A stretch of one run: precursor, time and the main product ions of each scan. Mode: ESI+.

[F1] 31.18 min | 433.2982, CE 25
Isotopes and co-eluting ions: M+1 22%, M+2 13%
> 109.8449: 674
> 197.0119: 1030
> 202.0777: 2328
> 214.9844: 718
> 229.0015: 1883
> 247.0116: 802
> 267.0904: 935
> 360.2187: 877
> 393.2980: 9999
> 433.3000: 1462

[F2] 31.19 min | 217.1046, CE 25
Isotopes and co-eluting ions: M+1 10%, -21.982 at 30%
> 76.9375: 506
> 87.0858: 431
> 158.1989: 453
> 165.1024: 553
> 170.0797: 523
> 177.0658: 477
> 202.0777: 1509
> 217.1047: 9999

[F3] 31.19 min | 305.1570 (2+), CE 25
> 76.8661: 3054
> 92.3908: 2954
> 122.8286: 3293
> 131.7571: 3088
> 140.0543: 3747
> 150.9360: 6669
> 150.9501: 4587
> 157.5571: 3034
> 173.5441: 3025
> 189.7543: 3535
> 202.0777: 9999
> 202.1515: 3659
> 204.8013: 3237
> 514.3503: 3134

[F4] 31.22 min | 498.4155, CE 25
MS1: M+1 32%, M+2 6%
> 153.0034: 348
> 155.0191: 1748
> 171.0139: 9999
> 172.0136: 691
> 178.0350: 549
> 194.0300: 2368
> 223.1181: 493
> 239.1129: 2041
> 262.1289: 395
> 391.3058: 788
> 457.3903: 319
> 475.3994: 9066
> 476.4018: 2751
> 498.4155: 510

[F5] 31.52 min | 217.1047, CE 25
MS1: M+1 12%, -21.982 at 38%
> 58.9506: 568
> 88.0489: 609
> 150.9242: 652
> 150.9334: 1172
> 150.9448: 693
> 150.9532: 594
> 150.9631: 644
> 166.8835: 583
> 202.0777: 1941
> 217.1047: 9999

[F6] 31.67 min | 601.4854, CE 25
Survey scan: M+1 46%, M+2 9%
> 197.0116: 656
> 198.9908: 249
> 202.0777: 284
> 213.0066: 1178
> 214.9859: 1054
> 229.0015: 2768
> 247.0122: 414
> 267.0900: 605
> 281.1057: 1295
> 283.0847: 587
> 297.1005: 484
> 299.0797: 322
> 435.2765: 315
> 601.4857: 9999

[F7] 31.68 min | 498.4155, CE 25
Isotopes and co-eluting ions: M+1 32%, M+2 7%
> 153.0035: 377
> 155.0190: 1487
> 171.0139: 9999
> 172.0136: 560
> 178.0350: 537
> 194.0299: 2390
> 223.1181: 518
> 239.1129: 2358
> 262.1290: 646
> 391.3058: 912
> 407.3005: 338
> 475.3995: 5527
> 476.4020: 1767
> 498.4159: 252

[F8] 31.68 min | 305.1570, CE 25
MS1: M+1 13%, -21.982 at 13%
> 124.0249: 769
> 150.9334: 1583
> 183.1651: 819
> 202.0777: 2676
> 305.1572: 9999

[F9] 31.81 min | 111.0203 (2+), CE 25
> 68.0500: 804
> 69.0448: 9999
> 70.0481: 1012
> 97.0096: 1542
> 101.4800: 804
> 108.5174: 1140
> 111.0203: 1454
> 146.4840: 898
> 172.1928: 708
> 173.5446: 1827
> 202.0777: 2409
> 212.4562: 911

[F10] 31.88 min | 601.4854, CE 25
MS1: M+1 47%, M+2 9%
> 197.0116: 1776
> 213.0066: 2683
> 214.9859: 1556
> 229.0015: 7592
> 232.9966: 1355
> 247.0121: 2832
> 252.0177: 2279
> 267.0900: 2395
> 281.1057: 4194
> 283.0851: 2005
> 297.1005: 2098
> 299.0799: 1576
> 435.2776: 964
> 601.4864: 9999

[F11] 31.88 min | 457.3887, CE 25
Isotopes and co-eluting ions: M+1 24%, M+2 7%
> 87.0724: 2986
> 110.0703: 2873
> 137.0285: 3305
> 202.0777: 9999
> 264.1868: 2998

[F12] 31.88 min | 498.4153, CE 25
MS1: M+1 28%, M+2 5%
> 137.0085: 400
> 153.0033: 2785
> 155.0190: 1916
> 171.0139: 9999
> 172.0135: 640
> 194.0300: 468
> 221.1023: 720
> 223.1181: 410
> 239.1129: 1421
> 391.3058: 543
> 457.3892: 331
> 475.3995: 2373
> 476.4023: 746

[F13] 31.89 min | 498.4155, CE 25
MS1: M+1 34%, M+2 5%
> 155.0190: 1567
> 171.0139: 9999
> 172.0137: 1608
> 173.0108: 693
> 194.0299: 2490
> 223.1180: 655
> 239.1129: 3923
> 240.1143: 1105
> 262.1288: 944
> 391.3056: 1554
> 392.3081: 816
> 475.3996: 9540
> 476.4020: 9335
> 477.4005: 2666

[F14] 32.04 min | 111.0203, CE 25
> 62.9314: 897
> 69.0448: 9999
> 88.0044: 1111
> 97.0094: 948

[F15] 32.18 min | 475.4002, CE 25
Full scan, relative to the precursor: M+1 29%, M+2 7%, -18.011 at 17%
> 110.0666: 225
> 137.0085: 359
> 153.0034: 2688
> 155.0190: 2147
> 171.0139: 9999
> 172.0138: 404
> 194.0294: 443
> 202.0777: 684
> 221.1026: 691
> 223.1189: 476
> 239.1131: 1482
> 391.3063: 711
> 457.3906: 538
> 475.4001: 2568

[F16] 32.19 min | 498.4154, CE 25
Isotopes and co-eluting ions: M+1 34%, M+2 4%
> 153.0034: 2342
> 155.0190: 1594
> 171.0139: 9999
> 172.0137: 519
> 194.0298: 529
> 221.1024: 2409
> 223.1180: 1401
> 239.1129: 4560
> 391.3057: 3278
> 392.3076: 810
> 407.3007: 669
> 457.3895: 1431
> 475.3995: 9257
> 476.4018: 2861

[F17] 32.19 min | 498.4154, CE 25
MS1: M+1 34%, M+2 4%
> 153.0034: 1979
> 155.0190: 1254
> 171.0139: 7289
> 172.0136: 1157
> 221.1024: 1376
> 223.1182: 706
> 239.1130: 2322
> 391.3057: 1454
> 392.3079: 856
> 457.3889: 1344
> 458.3920: 1286
> 475.3995: 9999
> 476.4020: 9472
> 477.4005: 2329

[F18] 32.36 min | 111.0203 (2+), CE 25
> 55.9693: 888
> 56.2875: 882
> 59.1237: 893
> 69.0448: 9999
> 88.0043: 1894
> 96.9355: 950
> 97.0094: 1180
> 102.9852: 1108
> 109.0045: 866
> 140.4054: 928
> 150.9375: 1170
> 202.0777: 3047
> 210.3007: 1028
> 214.4259: 1104

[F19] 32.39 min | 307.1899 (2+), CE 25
> 95.8627: 3003
> 98.5951: 2766
> 109.8641: 2888
> 116.7068: 2763
> 137.7878: 2624
> 148.9872: 2849
> 159.1690: 2829
> 173.5439: 5961
> 173.5519: 2885
> 195.2001: 3032
> 202.0777: 9999
> 294.0500: 2920
> 324.9333: 3020
> 351.4479: 3095

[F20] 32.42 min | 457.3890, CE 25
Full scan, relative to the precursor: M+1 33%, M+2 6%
> 74.9899: 2722
> 98.1373: 3139
> 171.0139: 3469
> 202.0777: 9999
> 293.8087: 2981

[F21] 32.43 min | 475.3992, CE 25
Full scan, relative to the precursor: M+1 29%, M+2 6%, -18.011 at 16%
> 171.0138: 9999
> 172.0131: 2126
> 173.0105: 4641
> 194.0301: 3515
> 202.0777: 7231
> 239.1128: 2057
> 241.1099: 3188
> 393.3033: 2676

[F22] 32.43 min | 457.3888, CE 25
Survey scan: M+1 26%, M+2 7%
> 99.9907: 2561
> 108.1201: 2519
> 126.0203: 2475
> 128.0896: 2695
> 150.9335: 5043
> 202.0777: 9999

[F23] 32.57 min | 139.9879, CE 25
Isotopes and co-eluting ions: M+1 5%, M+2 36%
> 54.0135: 7226
> 72.4745: 8534
> 97.1110: 9057
> 116.9719: 9999

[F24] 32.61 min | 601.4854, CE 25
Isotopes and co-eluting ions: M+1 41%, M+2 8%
> 197.0117: 274
> 202.0777: 588
> 213.0066: 505
> 213.0195: 191
> 214.9856: 478
> 229.0014: 1016
> 232.9967: 310
> 247.0121: 440
> 252.0176: 501
> 267.0895: 270
> 281.1057: 575
> 283.0857: 226
> 487.3774: 269
> 601.4865: 9999

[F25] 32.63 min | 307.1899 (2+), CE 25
> 78.5620: 2954
> 81.3819: 3152
> 97.3112: 3171
> 106.0072: 3115
> 110.2428: 3278
> 150.9350: 4113
> 173.5465: 5048
> 177.0659: 3213
> 190.2494: 3357
> 202.0777: 9999
> 304.1640: 3811
> 398.5628: 3318
> 480.4795: 2990
> 613.8380: 3435

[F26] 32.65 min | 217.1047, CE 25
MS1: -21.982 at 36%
> 66.8897: 291
> 202.0777: 887
> 203.1482: 319
> 217.1047: 9999

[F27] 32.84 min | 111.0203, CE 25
> 69.0448: 9999
> 70.0482: 1522
> 76.9077: 964
> 88.0043: 2780

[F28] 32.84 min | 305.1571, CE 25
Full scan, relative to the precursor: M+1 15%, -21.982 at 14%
> 58.0365: 360
> 150.9099: 334
> 150.9277: 372
> 150.9371: 574
> 150.9451: 393
> 150.9634: 322
> 152.9376: 342
> 158.2047: 388
> 202.0777: 1161
> 243.2071: 348
> 252.1401: 378
> 305.1573: 9999

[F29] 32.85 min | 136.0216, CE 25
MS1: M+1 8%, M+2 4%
> 109.0106: 224
> 136.0215: 9999

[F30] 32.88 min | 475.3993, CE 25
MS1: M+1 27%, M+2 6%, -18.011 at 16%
> 79.0851: 1302
> 150.9225: 1462
> 150.9304: 2190
> 150.9390: 1288
> 153.0034: 3435
> 154.9998: 2561
> 171.0138: 9999
> 172.0138: 3833
> 173.0107: 5468
> 202.0777: 4336
> 207.1016: 1554
> 394.2797: 1420
> 400.9331: 1407
> 412.7812: 1368

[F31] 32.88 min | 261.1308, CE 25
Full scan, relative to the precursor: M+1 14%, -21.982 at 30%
> 73.0924: 333
> 77.9440: 353
> 192.1105: 382
> 202.0777: 1084
> 225.9105: 417
> 261.1310: 9999

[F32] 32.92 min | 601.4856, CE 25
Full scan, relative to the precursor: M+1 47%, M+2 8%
> 197.0115: 2427
> 198.9911: 1237
> 213.0066: 3618
> 214.9859: 3718
> 229.0014: 9999
> 230.0015: 1280
> 232.9965: 1991
> 238.0018: 1289
> 247.0121: 3230
> 252.0173: 2639
> 267.0895: 1905
> 281.1054: 1286
> 283.0847: 1404
> 601.4853: 1760

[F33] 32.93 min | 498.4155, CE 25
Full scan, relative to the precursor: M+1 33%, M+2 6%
> 137.0085: 264
> 153.0034: 1573
> 155.0191: 1012
> 171.0139: 5605
> 172.0136: 371
> 194.0300: 297
> 221.1024: 705
> 223.1180: 430
> 239.1129: 1318
> 391.3054: 733
> 457.3889: 1365
> 458.3912: 462
> 475.3992: 9999
> 476.4018: 3213

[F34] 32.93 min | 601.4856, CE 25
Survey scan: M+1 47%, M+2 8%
> 197.0123: 438
> 198.9905: 476
> 202.0777: 712
> 213.0064: 904
> 214.9857: 1071
> 229.0015: 2983
> 230.0016: 812
> 230.9991: 310
> 267.0892: 423
> 281.1060: 615
> 283.0847: 358
> 299.0795: 300
> 487.3748: 347
> 601.4866: 9999

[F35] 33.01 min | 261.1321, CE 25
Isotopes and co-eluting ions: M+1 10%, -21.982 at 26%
> 55.5057: 649
> 61.3214: 526
> 70.2523: 630
> 72.7352: 604
> 73.5435: 576
> 139.1581: 588
> 147.2579: 622
> 173.5433: 1138
> 191.3210: 594
> 202.0777: 2124
> 203.7506: 606
> 231.3088: 663
> 261.1310: 9999

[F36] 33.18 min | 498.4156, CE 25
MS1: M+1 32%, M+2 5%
> 155.0190: 327
> 171.0139: 2101
> 194.0300: 447
> 223.1180: 306
> 239.1129: 1590
> 262.1289: 355
> 391.3056: 873
> 407.3005: 311
> 457.3898: 319
> 475.3992: 9999
> 476.4018: 3051
> 498.4153: 441

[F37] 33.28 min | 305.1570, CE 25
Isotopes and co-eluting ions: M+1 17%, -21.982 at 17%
> 62.9143: 849
> 74.9321: 749
> 86.9987: 908
> 95.0667: 845
> 202.0777: 2878
> 305.1573: 9999

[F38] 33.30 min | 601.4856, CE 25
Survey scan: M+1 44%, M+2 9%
> 197.0117: 1857
> 198.9909: 1341
> 213.0066: 3567
> 214.9858: 3601
> 229.0015: 8568
> 230.0013: 856
> 230.9807: 651
> 247.0121: 792
> 267.0901: 1481
> 281.1057: 1323
> 283.0848: 1043
> 297.1003: 660
> 299.0799: 684
> 601.4862: 9999

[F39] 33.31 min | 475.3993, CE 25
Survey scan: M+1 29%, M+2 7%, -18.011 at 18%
> 153.0033: 3100
> 154.0030: 652
> 155.0190: 2066
> 171.0140: 9999
> 172.0136: 1640
> 173.0109: 799
> 202.0777: 748
> 221.1026: 1173
> 223.1178: 688
> 239.1130: 2203
> 240.1143: 518
> 391.3058: 892
> 392.3085: 1129
> 475.3998: 1911

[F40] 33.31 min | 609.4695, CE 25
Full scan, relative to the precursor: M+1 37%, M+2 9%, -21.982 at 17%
> 177.9632: 184
> 179.9343: 176
> 202.0777: 563
> 207.1635: 162
> 345.3569: 180
> 380.3601: 183
> 425.7293: 180
> 609.4692: 9999

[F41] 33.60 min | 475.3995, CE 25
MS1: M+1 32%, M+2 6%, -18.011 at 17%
> 77.0473: 483
> 155.0190: 2276
> 171.0139: 9999
> 172.0139: 2088
> 173.0110: 1038
> 194.0297: 1449
> 195.0297: 597
> 202.0777: 1954
> 239.1133: 1952
> 240.1156: 517
> 254.2197: 571
> 365.8581: 510
> 391.3054: 671
> 475.4001: 3171

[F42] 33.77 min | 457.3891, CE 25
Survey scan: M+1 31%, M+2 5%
> 71.9951: 2778
> 170.9612: 2739
> 171.0141: 5156
> 202.0777: 9999
> 202.1263: 2556
> 279.0735: 2551
> 375.8702: 3418
> 443.2392: 3171

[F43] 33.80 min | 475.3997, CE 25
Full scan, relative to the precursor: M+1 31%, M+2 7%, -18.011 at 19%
> 107.9669: 1402
> 109.0596: 1178
> 171.0139: 5698
> 202.0777: 4614
> 239.1133: 3420
> 240.7922: 1317
> 391.3084: 1329
> 472.8339: 1413
> 475.4006: 9999

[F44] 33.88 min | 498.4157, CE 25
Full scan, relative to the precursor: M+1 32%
> 155.0190: 1684
> 171.0139: 9999
> 172.0137: 619
> 194.0300: 1348
> 223.1180: 1220
> 239.1129: 6840
> 240.1141: 620
> 262.1291: 864
> 391.3055: 2883
> 392.3075: 530
> 407.3006: 977
> 414.3215: 348
> 475.3996: 4819
> 476.4023: 1300

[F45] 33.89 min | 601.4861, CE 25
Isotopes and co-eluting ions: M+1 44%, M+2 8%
> 197.0118: 509
> 198.9912: 357
> 202.0777: 295
> 213.0066: 881
> 214.9859: 1120
> 229.0015: 3266
> 230.0016: 322
> 230.9800: 219
> 267.0901: 555
> 281.1059: 680
> 283.0847: 430
> 297.1003: 370
> 299.0803: 272
> 601.4863: 9999

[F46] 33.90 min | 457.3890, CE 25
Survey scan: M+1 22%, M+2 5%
> 97.9853: 2939
> 137.8633: 3095
> 146.8771: 2719
> 202.0777: 9999
> 278.1250: 3174
> 356.3910: 3259

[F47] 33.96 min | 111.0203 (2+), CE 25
> 54.7700: 2147
> 69.0449: 2715
> 97.0096: 9999
> 99.5123: 4641
> 106.0147: 2954
> 108.5178: 3606
> 115.9640: 6791
> 133.9747: 3405
> 173.5433: 2973
> 185.2962: 1981
> 202.0777: 6991

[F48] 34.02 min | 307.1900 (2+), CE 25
> 77.0981: 2505
> 87.1317: 2553
> 95.8956: 2946
> 110.5858: 2776
> 160.8953: 2481
> 173.5430: 3845
> 202.0777: 9999
> 213.4009: 2768
> 241.9052: 2717
> 292.9981: 2566
> 356.1300: 2741
> 470.3811: 2842

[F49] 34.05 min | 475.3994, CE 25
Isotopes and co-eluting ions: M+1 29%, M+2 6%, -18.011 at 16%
> 155.0190: 1694
> 171.0139: 8861
> 172.0136: 477
> 194.0295: 746
> 202.0777: 1186
> 223.1183: 947
> 239.1131: 4272
> 262.1291: 971
> 391.3063: 1947
> 392.3095: 572
> 407.3015: 959
> 434.2998: 594
> 457.3886: 462
> 475.4004: 9999

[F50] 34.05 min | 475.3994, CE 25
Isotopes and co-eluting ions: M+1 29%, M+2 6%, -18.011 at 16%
> 81.0966: 2619
> 120.9526: 2851
> 171.0141: 7421
> 202.0777: 9999
> 219.1869: 3088
> 253.9700: 3318
> 314.8238: 3071
> 341.8033: 2905
> 437.1893: 3291

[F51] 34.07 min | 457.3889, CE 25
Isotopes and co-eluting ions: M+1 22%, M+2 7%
> 88.0757: 3364
> 104.0014: 2998
> 116.1145: 2766
> 119.0797: 2617
> 171.0135: 4370
> 187.0190: 2705
> 201.0003: 2942
> 202.0777: 9999
> 230.9970: 2751
> 245.8045: 2888
> 308.0433: 2671
> 323.8078: 2961
> 403.8662: 2922
> 427.3088: 2805

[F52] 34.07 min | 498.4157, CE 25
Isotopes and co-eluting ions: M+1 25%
> 153.0033: 2614
> 155.0190: 1489
> 171.0140: 9999
> 221.1023: 2802
> 223.1180: 1687
> 239.1129: 5732
> 240.1143: 571
> 389.2902: 630
> 391.3056: 4209
> 392.3085: 950
> 407.3004: 911
> 457.3886: 1246
> 475.3994: 9164
> 476.4018: 2986

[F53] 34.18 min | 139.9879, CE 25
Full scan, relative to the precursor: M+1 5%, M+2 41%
> 57.0637: 3847
> 63.9423: 3960
> 71.0981: 3354
> 102.9637: 4331
> 104.0496: 3994
> 116.9720: 9999

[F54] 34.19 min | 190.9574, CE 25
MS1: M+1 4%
> 84.9738: 257
> 108.9041: 9999
> 149.9307: 5864
> 150.9348: 567
> 167.9409: 911

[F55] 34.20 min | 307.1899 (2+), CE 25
> 83.5557: 2856
> 90.1291: 3606
> 95.0544: 3149
> 132.1395: 2773
> 160.3787: 3300
> 173.5410: 2876
> 173.5480: 3896
> 174.0420: 3305
> 200.0328: 3139
> 202.0777: 9999
> 207.6762: 3686
> 228.9734: 2917
> 272.4574: 2741
> 377.0388: 3064

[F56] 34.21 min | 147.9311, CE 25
> 64.9273: 1772
> 82.8904: 963
> 105.9537: 1294
> 123.9642: 9999
> 135.0409: 1137

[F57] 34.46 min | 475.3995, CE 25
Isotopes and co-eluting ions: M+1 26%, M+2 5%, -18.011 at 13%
> 155.0191: 727
> 171.0139: 6567
> 194.0300: 1171
> 202.0777: 788
> 223.1183: 959
> 239.1131: 4956
> 240.1147: 542
> 262.1287: 889
> 391.3066: 2212
> 392.3080: 521
> 407.3012: 826
> 414.3205: 302
> 457.3921: 599
> 475.4007: 9999

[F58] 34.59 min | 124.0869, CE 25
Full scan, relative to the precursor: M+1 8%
> 52.7642: 512
> 61.0128: 592
> 63.3721: 567
> 71.6600: 646
> 74.2600: 573
> 75.2576: 568
> 97.4178: 585
> 103.8679: 672
> 106.1877: 567
> 124.0869: 9999

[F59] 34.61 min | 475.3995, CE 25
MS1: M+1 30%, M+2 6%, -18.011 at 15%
> 92.9304: 244
> 153.0032: 303
> 155.0191: 1224
> 171.0139: 9999
> 172.0136: 1260
> 173.0107: 873
> 194.0299: 1128
> 202.0777: 760
> 223.1183: 328
> 239.1129: 1573
> 240.1132: 398
> 283.9431: 222
> 391.3043: 241
> 475.4001: 501

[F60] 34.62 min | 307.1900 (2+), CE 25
> 79.4625: 3405
> 81.8571: 2834
> 97.8012: 2649
> 124.3600: 2990
> 129.4732: 2678
> 173.5422: 4194
> 173.5494: 3696
> 173.7242: 2844
> 189.9066: 2898
> 202.0777: 9999
> 246.6814: 3122
> 302.7104: 2976
> 372.9885: 2741
> 470.8532: 3139

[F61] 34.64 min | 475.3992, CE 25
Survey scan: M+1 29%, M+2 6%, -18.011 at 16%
> 145.8738: 1854
> 150.9382: 2053
> 153.0032: 2120
> 157.0156: 2148
> 163.1457: 1803
> 171.0138: 9999
> 172.0137: 3950
> 173.0108: 4362
> 202.0777: 5956
> 213.1405: 1904
> 271.8864: 1966
> 458.3964: 1908

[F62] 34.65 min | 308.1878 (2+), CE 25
> 107.6314: 3286
> 115.7960: 2768
> 118.2319: 2881
> 119.3998: 2988
> 127.9547: 3288
> 156.8159: 2956
> 173.5473: 7392
> 202.0777: 9999
> 207.4121: 4897
> 418.1564: 3108
> 432.3439: 3527
> 453.4113: 3374
> 589.8785: 4038

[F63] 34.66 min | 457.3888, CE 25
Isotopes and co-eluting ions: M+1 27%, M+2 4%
> 143.0706: 4399
> 171.0139: 6537
> 196.2429: 3557
> 202.0777: 9999
> 239.1138: 4355
> 304.0513: 3051
> 378.3201: 3857

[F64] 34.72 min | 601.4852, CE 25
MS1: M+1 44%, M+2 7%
> 197.0118: 391
> 202.0777: 440
> 213.0067: 779
> 214.9858: 588
> 229.0015: 2023
> 247.0120: 593
> 252.0176: 345
> 267.0901: 375
> 281.1053: 629
> 283.0852: 352
> 297.1004: 486
> 299.0802: 296
> 560.3542: 430
> 601.4857: 9999

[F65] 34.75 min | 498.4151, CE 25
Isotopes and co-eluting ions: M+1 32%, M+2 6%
> 137.0085: 426
> 153.0034: 3010
> 155.0190: 1721
> 171.0138: 9999
> 172.0137: 559
> 194.0299: 318
> 221.1024: 1339
> 223.1180: 767
> 239.1129: 2217
> 391.3057: 1349
> 407.3005: 323
> 457.3891: 912
> 475.3994: 6464
> 476.4017: 2001

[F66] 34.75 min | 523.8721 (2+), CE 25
> 177.3176: 1154
> 202.0777: 3110
> 252.6704: 1216
> 273.2736: 1162
> 301.6819: 1105
> 418.1159: 1151
> 502.3636: 6166
> 502.8636: 9999
> 503.3622: 4360
> 503.8606: 2934
> 504.3572: 2502
> 523.8768: 2295
> 622.7429: 1260
> 773.3023: 1744

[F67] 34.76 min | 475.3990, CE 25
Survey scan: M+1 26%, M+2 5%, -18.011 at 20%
> 153.0034: 363
> 155.0191: 1514
> 171.0140: 9999
> 172.0137: 639
> 178.0347: 309
> 194.0299: 1210
> 202.0777: 634
> 223.1183: 855
> 239.1130: 4541
> 262.1286: 543
> 391.3061: 1784
> 392.3089: 541
> 407.3004: 839
> 475.3999: 4880

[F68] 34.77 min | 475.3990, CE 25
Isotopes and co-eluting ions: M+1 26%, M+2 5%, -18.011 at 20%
> 153.0033: 2707
> 155.0191: 1944
> 171.0139: 9999
> 172.0136: 1462
> 173.0107: 838
> 221.1026: 864
> 223.1182: 724
> 239.1129: 2400
> 240.1145: 709
> 391.3059: 965
> 392.3084: 775
> 457.3894: 959
> 458.3915: 845
> 475.4001: 5864

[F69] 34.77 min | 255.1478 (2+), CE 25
> 92.2624: 2873
> 97.5987: 3457
> 121.0605: 3437
> 123.0841: 3598
> 127.0815: 3247
> 148.5247: 3779
> 169.9948: 3174
> 202.0777: 9999
> 246.4073: 3278
> 285.7617: 3654

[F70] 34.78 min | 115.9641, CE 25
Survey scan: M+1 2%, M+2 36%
> 55.0543: 1052
> 56.2899: 517
> 72.0808: 9999
> 77.1421: 579
> 78.8668: 561
> 100.1117: 820
> 101.7171: 570

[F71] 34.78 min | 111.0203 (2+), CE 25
> 88.0042: 1243
> 88.5032: 1483
> 97.0095: 9999
> 99.5122: 3576
> 100.0111: 1294
> 106.0148: 2278
> 108.5175: 5161
> 111.0202: 2661
> 115.9640: 4538
> 116.9718: 1468
> 133.9746: 2866
> 138.9800: 655
> 139.9879: 506
> 156.9906: 946

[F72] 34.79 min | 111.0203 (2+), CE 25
> 88.5033: 2440
> 97.0095: 9999
> 98.0072: 6904
> 99.5122: 3906
> 100.0111: 2353
> 100.5099: 2644
> 106.0148: 2230
> 108.5175: 5380
> 109.5152: 4082
> 111.0202: 2968
> 115.9640: 4892
> 117.9594: 3105
> 133.9746: 2937
> 135.9700: 1886

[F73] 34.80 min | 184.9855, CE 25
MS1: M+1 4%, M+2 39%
> 61.9278: 851
> 98.9614: 711
> 99.9691: 921
> 116.9718: 6327
> 117.9796: 9999
> 118.9673: 1383
> 119.9675: 474
> 120.9648: 5693
> 139.9879: 1044
> 140.9956: 532
> 141.9832: 933
> 143.9590: 646
> 143.9807: 2384
> 161.9697: 1709

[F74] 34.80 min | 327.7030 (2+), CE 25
> 98.9841: 4043
> 263.8908: 2986
> 283.1767: 4235
> 283.6761: 3737
> 284.1746: 3330
> 295.1851: 2583
> 295.6826: 9999
> 296.1836: 4148
> 296.6814: 4189
> 307.1906: 4616
> 307.6916: 3427
> 308.1886: 2834
> 321.0849: 2456
> 335.1006: 4934

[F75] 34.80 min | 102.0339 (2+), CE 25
> 56.9648: 6708
> 58.5047: 2600
> 60.0444: 7460
> 61.0396: 500
> 67.5099: 6581
> 70.0126: 4416
> 76.5152: 1963
> 79.0179: 9999
> 79.5196: 530
> 81.5207: 779
> 85.0285: 430
> 88.0232: 2876
> 90.5259: 1435
> 202.0777: 433

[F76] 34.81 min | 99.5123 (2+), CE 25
> 55.0542: 655
> 59.0605: 216
> 60.0444: 9999
> 83.0855: 471
> 101.0595: 282
> 150.9346: 206

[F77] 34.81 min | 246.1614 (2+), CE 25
> 70.5453: 1693
> 76.7930: 1669
> 89.6877: 1554
> 92.4701: 1601
> 106.0721: 1745
> 124.0869: 9999
> 135.9705: 1974
> 173.5487: 2085
> 202.0777: 5566
> 203.1392: 2849
> 240.3595: 1781
> 332.6570: 1644
> 373.5275: 1955
> 464.7974: 1749

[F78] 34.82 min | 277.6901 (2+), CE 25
> 78.2318: 3288
> 104.6864: 2976
> 118.8380: 2949
> 151.3208: 3305
> 157.7258: 3034
> 167.3735: 3430
> 173.5469: 7284
> 175.2253: 3215
> 187.8635: 3772
> 202.0777: 9999
> 233.2761: 3562
> 257.0740: 3130
> 314.0877: 3203
> 505.2016: 3274

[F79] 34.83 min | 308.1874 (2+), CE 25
> 76.4760: 3112
> 96.9543: 3152
> 103.2014: 3215
> 150.9269: 5693
> 150.9380: 3254
> 171.0137: 5126
> 200.4209: 3408
> 202.0777: 9999
> 202.8950: 4968
> 220.9064: 9081
> 243.9224: 3877
> 250.2895: 3488
> 496.9928: 3501
> 521.4985: 3488

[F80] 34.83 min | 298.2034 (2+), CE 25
> 78.5064: 3820
> 88.5798: 4274
> 135.8403: 3825
> 145.3737: 3696
> 173.5447: 4694
> 193.0005: 3825
> 202.0777: 9999
> 266.1829: 5258
> 266.6824: 3786
> 275.1898: 4394
> 277.6903: 5419
> 300.0628: 3715
> 314.5780: 3825
> 533.0530: 4179

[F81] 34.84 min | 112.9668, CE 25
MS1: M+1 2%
> 59.9303: 539
> 79.9968: 420
> 89.0020: 9999
> 90.0008: 2683
> 98.0072: 3293
> 99.0060: 868
> 100.9566: 290
> 101.0117: 253
> 107.0121: 239

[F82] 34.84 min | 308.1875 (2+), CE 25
> 150.9254: 4172
> 150.9374: 3386
> 155.0585: 2824
> 173.5503: 3200
> 174.5247: 2702
> 202.0777: 8334
> 202.8952: 2856
> 220.9060: 9999
> 243.9224: 4523
> 244.0999: 3022
> 283.4081: 3435
> 339.8937: 2798
> 439.1296: 2927
> 536.3433: 2968

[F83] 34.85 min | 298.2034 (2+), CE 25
> 75.5067: 1654
> 77.7125: 1697
> 85.3420: 1587
> 92.4233: 1546
> 173.5459: 9999
> 191.9474: 1835
> 198.8704: 1759
> 202.0777: 5219
> 233.8999: 2285
> 289.0913: 1791
> 423.3350: 1722

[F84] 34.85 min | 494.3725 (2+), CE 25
> 150.9354: 4362
> 173.5443: 4011
> 202.0777: 9999
> 282.0047: 3574
> 314.9076: 3447
> 332.3862: 3830
> 412.4711: 4062
> 445.3934: 3935
> 574.7738: 3549
> 713.2234: 3510
> 791.4993: 8324
> 792.5048: 5966
> 793.4980: 3979
> 795.9281: 4157

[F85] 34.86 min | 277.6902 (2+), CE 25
> 103.0925: 547
> 128.7762: 562
> 142.0424: 515
> 144.2047: 577
> 149.0232: 9999
> 149.8224: 509
> 152.4973: 559
> 173.5470: 3047
> 202.0777: 1467
> 233.0697: 705
> 244.8225: 556
> 289.8566: 590
> 292.0925: 548
> 303.5916: 509

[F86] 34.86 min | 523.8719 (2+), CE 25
> 149.2206: 903
> 173.5435: 972
> 202.0777: 2920
> 266.2169: 922
> 283.7460: 1159
> 493.8579: 2318
> 502.3632: 5981
> 502.8631: 9999
> 503.3609: 5590
> 503.8622: 5224
> 504.3623: 2817
> 623.5685: 1087
> 723.3497: 1127
> 1036.7688: 1236

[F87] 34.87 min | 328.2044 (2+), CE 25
> 98.9841: 5795
> 174.9920: 2409
> 239.1126: 2717
> 263.8909: 2417
> 286.6772: 3134
> 295.6823: 9999
> 296.1833: 4265
> 296.6809: 6689
> 297.1812: 2481
> 307.1904: 6659
> 307.6917: 2810
> 308.1884: 4079
> 335.1006: 6074
> 337.0968: 2646

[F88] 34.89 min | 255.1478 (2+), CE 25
> 73.9125: 2944
> 90.7780: 3169
> 173.5428: 5649
> 182.0962: 3708
> 202.0777: 9999
> 224.6295: 3486
> 226.8499: 3059
> 228.1019: 3454
> 294.9400: 3315

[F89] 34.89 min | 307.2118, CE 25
> 150.9358: 3938
> 155.0195: 3071
> 171.0138: 9999
> 199.0993: 3772
> 202.0777: 9545
> 220.9060: 9223
> 239.1134: 5219
> 243.9219: 4238
> 307.2116: 8647

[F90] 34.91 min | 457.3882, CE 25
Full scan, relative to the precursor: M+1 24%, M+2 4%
> 124.1605: 1898
> 132.0121: 2035
> 137.0834: 2306
> 155.0197: 2081
> 171.0139: 9999
> 202.0777: 6176
> 239.1126: 2079
> 250.1365: 2024
> 311.1420: 2032
> 368.7249: 2534

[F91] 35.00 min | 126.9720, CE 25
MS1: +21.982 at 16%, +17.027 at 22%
> 67.9349: 9720
> 84.0096: 9999
> 85.0500: 5714
> 100.9798: 6924
> 108.0444: 8431
> 120.0235: 9537

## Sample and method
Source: Homo sapiens
MS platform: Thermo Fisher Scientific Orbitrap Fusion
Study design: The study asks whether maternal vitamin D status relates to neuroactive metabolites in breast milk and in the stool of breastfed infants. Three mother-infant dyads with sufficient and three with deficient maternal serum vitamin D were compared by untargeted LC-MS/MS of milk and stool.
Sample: clinical group: maternal vitamin D deficient (25-D <20 ng/mL); material: breast milk; extract: methanol; chromatography: Reversed phase; Phenomenex Luna C18 (100 mm x 1 mm, 3-micron, 100 angstrom Pore); sample source: Maternal Breast Milk MS Ionization
Project: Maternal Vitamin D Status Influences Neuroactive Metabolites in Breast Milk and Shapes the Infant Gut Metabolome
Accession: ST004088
